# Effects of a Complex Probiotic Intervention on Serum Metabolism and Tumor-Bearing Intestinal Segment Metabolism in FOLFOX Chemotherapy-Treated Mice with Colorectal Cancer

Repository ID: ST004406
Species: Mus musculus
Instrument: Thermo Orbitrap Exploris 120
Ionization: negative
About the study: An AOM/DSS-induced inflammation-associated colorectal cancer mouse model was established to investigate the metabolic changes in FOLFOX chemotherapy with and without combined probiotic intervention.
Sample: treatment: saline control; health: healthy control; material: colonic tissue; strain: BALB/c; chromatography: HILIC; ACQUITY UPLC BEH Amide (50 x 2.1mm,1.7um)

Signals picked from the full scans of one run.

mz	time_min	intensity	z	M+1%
87.008	3.74	4.3e5	-	-
336.049	3.74	4.0e5	-	-
877.220	3.74	3.9e5	-	-
78.958	3.74	3.9e5	-	-
556.162	3.74	3.9e5	-	-
152.995	3.74	3.8e5	-	-
488.160	3.74	3.7e5	-	-
299.111	3.74	3.5e5	-	-
809.218	3.74	3.3e5	-	-
578.195	3.74	3.2e5	-	-
215.045	3.74	3.0e5	-	-
181.985	3.74	2.5e5	-	-
227.043	3.74	2.2e5	-	-
209.029	3.74	2.0e5	-	-
226.995	3.74	2.0e5	-	-
78.960	3.74	1.5e5	-	-
405.064	3.75	1.7e6	1	16
399.056	3.75	1.2e6	1	13
552.117	3.75	1.2e6	1	17
136.964	3.75	1.1e6	-	-
574.099	3.75	1.1e6	1	16
191.019	3.75	1.0e6	-	-
299.025	3.75	9.8e5	-	-
107.066	3.75	8.7e5	-	-
327.107	3.75	7.8e5	-	-
558.130	3.75	7.7e5	-	-
331.054	3.75	7.6e5	-	-
305.043	3.75	7.6e5	1	12
243.061	3.75	5.6e5	-	-
411.077	3.75	5.6e5	-	-
285.011	3.75	5.6e5	-	-
642.103	3.75	5.5e5	-	-
580.113	3.75	5.2e5	-	-
568.090	3.75	4.5e5	-	-
264.071	3.75	4.4e5	-	-
811.136	3.75	4.3e5	-	-
230.066	3.75	4.0e5	-	-
245.970	3.75	3.8e5	-	-
590.072	3.75	3.7e5	-	-
789.153	3.75	3.5e5	-	-
421.037	3.75	3.3e5	1	41
404.088	3.75	3.3e5	-	-
320.054	3.75	2.7e5	-	-
536.062	3.75	2.6e5	-	-
151.061	3.75	2.3e5	-	-
817.149	3.75	2.1e5	-	-
520.189	3.75	2.0e5	-	-
484.115	3.75	1.9e5	-	-
320.091	3.75	1.9e5	-	-
805.125	3.75	1.8e5	-	-
281.016	3.75	1.8e5	-	-
164.071	3.75	1.7e5	-	-
183.970	3.75	1.7e5	-	-
658.075	3.75	1.7e5	-	-
705.096	3.75	1.6e5	-	-
319.042	3.75	1.6e5	-	-
327.058	3.75	1.5e5	-	-
602.095	3.75	1.4e5	-	-
564.144	3.75	1.4e5	-	-
166.014	3.75	1.4e5	-	-
304.059	3.77	1.9e6	1	10
343.075	3.77	1.5e6	-	-
228.048	3.77	7.9e5	-	-
353.036	3.77	6.4e5	-	-
305.134	3.77	5.9e5	-	-
365.057	3.77	4.9e5	-	-
506.098	3.77	4.2e5	-	-
512.111	3.77	4.0e5	-	-
596.083	3.77	4.0e5	-	-
528.081	3.77	3.8e5	-	-
375.017	3.77	3.3e5	-	-
534.093	3.77	2.9e5	-	-
234.062	3.77	2.8e5	-	-
288.119	3.77	2.8e5	-	-
349.089	3.77	2.7e5	-	-
357.005	3.77	2.6e5	-	-
367.055	3.77	2.2e5	-	-
765.117	3.77	2.2e5	-	-
743.134	3.77	2.2e5	-	-
490.129	3.77	1.9e5	-	-
749.147	3.77	1.8e5	-	-
550.064	3.77	1.8e5	-	-
317.027	3.77	1.6e5	-	-
490.042	3.77	1.5e5	-	-
250.030	3.78	1.4e6	-	-
160.024	3.78	1.1e6	-	-
237.036	3.78	7.5e5	-	-
359.043	3.78	7.4e5	-	-
266.004	3.78	6.0e5	-	-
256.044	3.78	4.3e5	-	-
253.004	3.78	3.5e5	-	-
332.033	3.78	3.0e5	-	-
381.031	3.78	2.1e5	-	-
272.017	3.78	2.0e5	-	-
162.030	3.78	1.9e5	-	-
184.001	3.78	1.8e5	-	-
404.103	3.78	1.5e5	-	-
317.038	3.79	3.8e5	-	-
247.092	3.79	3.4e5	-	-
492.082	3.79	2.3e5	-	-
